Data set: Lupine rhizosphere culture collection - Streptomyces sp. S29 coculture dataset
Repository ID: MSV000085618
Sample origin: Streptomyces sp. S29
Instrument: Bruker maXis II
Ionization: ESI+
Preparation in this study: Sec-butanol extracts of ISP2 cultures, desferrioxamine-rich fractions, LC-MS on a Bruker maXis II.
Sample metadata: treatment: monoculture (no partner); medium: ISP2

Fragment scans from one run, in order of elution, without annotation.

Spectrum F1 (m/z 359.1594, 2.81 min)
ProductMz	259.1432	260.1465	359.1592
Abund	1000	138	585

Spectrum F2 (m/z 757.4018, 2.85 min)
ProductMz	243.1353	244.1382	361.2461	401.2412	443.2521	444.2552	445.2579	515.2737	516.2768	517.2788	597.2798	757.4007
Abund	495	48	51	52	902	184	27	1000	235	37	42	119

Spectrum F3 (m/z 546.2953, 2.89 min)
ProductMz	229.1348	246.1614	328.1671	329.1701	330.1734	446.2780	546.2949
Abund	74	31	1000	224	20	54	347

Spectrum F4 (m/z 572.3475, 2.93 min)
ProductMz	245.1303	279.1717	294.1826	342.1837	360.1933	376.2246	377.2284	413.2563	441.2523	473.2783	474.2813	475.2840	568.2738	569.2781	572.3470
Abund	66	39	36	32	26	196	43	20	39	1000	272	40	41	23	139

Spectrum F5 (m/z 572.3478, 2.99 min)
ProductMz	229.1556	243.1364	245.1294	246.1323	263.1407	279.1720	294.1836	326.2083	342.1857	360.1945	376.2249	377.2293	413.2556	441.2529	470.2222	473.2777	474.2813	475.2841	568.2714	569.2625	570.2658	570.2928	572.3467
Abund	43	27	75	22	51	70	39	20	29	37	193	41	35	32	25	1000	303	60	48	54	27	21	170

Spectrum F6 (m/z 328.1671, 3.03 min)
ProductMz	227.0887	229.1331	233.1126	243.1404	255.1477	256.0671	258.1085	260.9865	268.1291	282.0942	291.1118	293.0966	298.1510	300.0217	301.1074	301.1683	301.8300	307.1666	308.0380	310.1223	310.1542	311.1601	312.1322	317.1720	325.1980	325.2148	326.2176	328.1670
Abund	5	9	5	6	6	10	6	7	7	5	6	6	7	7	6	5	5	5	6	5	13	8	7	5	5	14	11	1000

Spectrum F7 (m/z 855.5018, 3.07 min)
ProductMz	263.1409	298.1788	360.1935	361.1967	362.1987	397.2463	398.2492	459.2629	460.2663	468.3202	478.3051	496.3154	497.3183	593.3683	855.5017
Abund	37	24	1000	195	35	123	32	61	24	44	37	506	121	35	367

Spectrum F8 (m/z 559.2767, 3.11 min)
ProductMz	259.1435	323.2076	341.1487	359.1594	360.1624	423.2235	424.2303	459.2601	460.2630	559.2769
Abund	22	8	5	58	8	25	24	181	44	1000

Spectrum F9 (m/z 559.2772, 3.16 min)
ProductMz	240.1086	252.1347	259.1435	323.2058	341.1487	359.1590	360.1626	377.1602	395.2046	423.2236	424.2322	425.2342	441.2369	459.2598	460.2624	461.2354	461.2649	555.2831	556.2794	557.2657	559.2767
Abund	6	5	26	9	5	63	7	6	6	28	24	7	5	181	48	6	8	5	7	8	1000

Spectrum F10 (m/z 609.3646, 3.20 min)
ProductMz	229.1565	266.1149	267.1174	268.1677	326.2089	351.0565	351.2047	352.2073	353.2096	379.1996	380.2027	439.2931	441.3115	450.2737	451.2768	478.2676	479.2722	605.3375
Abund	46	146	32	47	35	22	1000	193	24	647	131	33	24	195	66	193	83	22

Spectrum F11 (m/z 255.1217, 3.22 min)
ProductMz	227.0713	228.0734	237.0559	237.1287	238.0574	255.1219
Abund	282	58	238	26	66	1000

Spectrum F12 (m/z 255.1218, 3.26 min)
ProductMz	227.0711	237.0570	237.1289	253.0514	255.1216
Abund	172	217	58	50	1000
